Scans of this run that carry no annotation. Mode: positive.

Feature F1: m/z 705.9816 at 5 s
strong (>30%): 644.0096 705.9798
medium (5-30%): 582.0198 602.0234 645.0211

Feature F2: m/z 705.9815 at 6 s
strong (>30%): 644.0087
medium (5-30%): 602.0273 645.0112 705.9783
weak (<5%): 685.9594

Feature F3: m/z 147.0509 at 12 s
strong (>30%): 84.9604
medium (5-30%): 68.9827 86.9927 87.9944 88.9533 102.9701 105.0038
weak (<5%): 107.0016

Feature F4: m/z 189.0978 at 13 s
strong (>30%): 84.9604 86.9934
medium (5-30%): 68.9831 102.9715 105.0038
weak (<5%): 87.9948 88.9532 96.9891 99.0291 117.0410 123.0148

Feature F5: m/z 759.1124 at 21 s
strong (>30%): 121.0657 622.0296
medium (5-30%): 138.0921 623.0309

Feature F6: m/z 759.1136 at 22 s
strong (>30%): 121.0652 622.0287
medium (5-30%): 138.0921 623.0323

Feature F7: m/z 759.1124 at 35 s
strong (>30%): 121.0656 622.0284
medium (5-30%): 138.0921 623.0323

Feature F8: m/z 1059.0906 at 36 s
strong (>30%): 121.0649 138.0921 922.0112
medium (5-30%): 122.0687 139.0922 240.0256 923.0167

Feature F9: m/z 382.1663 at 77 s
strong (>30%): 184.0293 202.0396 220.0500
medium (5-30%): 84.9600 138.0245 156.0373 174.0448 185.0330 283.0965

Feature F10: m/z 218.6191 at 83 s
strong (>30%): 122.0580
medium (5-30%): 84.9606 100.0768 123.0615 128.0565 137.0591 138.0226 146.0656 156.0132 156.0343 172.0063 174.0436
weak (<5%): 84.0794 188.0030

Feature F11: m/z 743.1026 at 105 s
strong (>30%): 622.0302 644.0082
medium (5-30%): 105.0684 122.0577 122.0972 540.0071 623.0266 645.0151
weak (<5%): 123.0990

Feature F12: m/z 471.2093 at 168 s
strong (>30%): 195.0771 223.0726
medium (5-30%): 132.0673 196.0813 224.0746 294.1454
weak (<5%): 173.0931

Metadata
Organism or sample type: Acinonyx jubatus
MS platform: maXis
Sample: material: feces; method: C18 positive ESI maXis; treatment: original diet (Special Beef); health: healthy
Title: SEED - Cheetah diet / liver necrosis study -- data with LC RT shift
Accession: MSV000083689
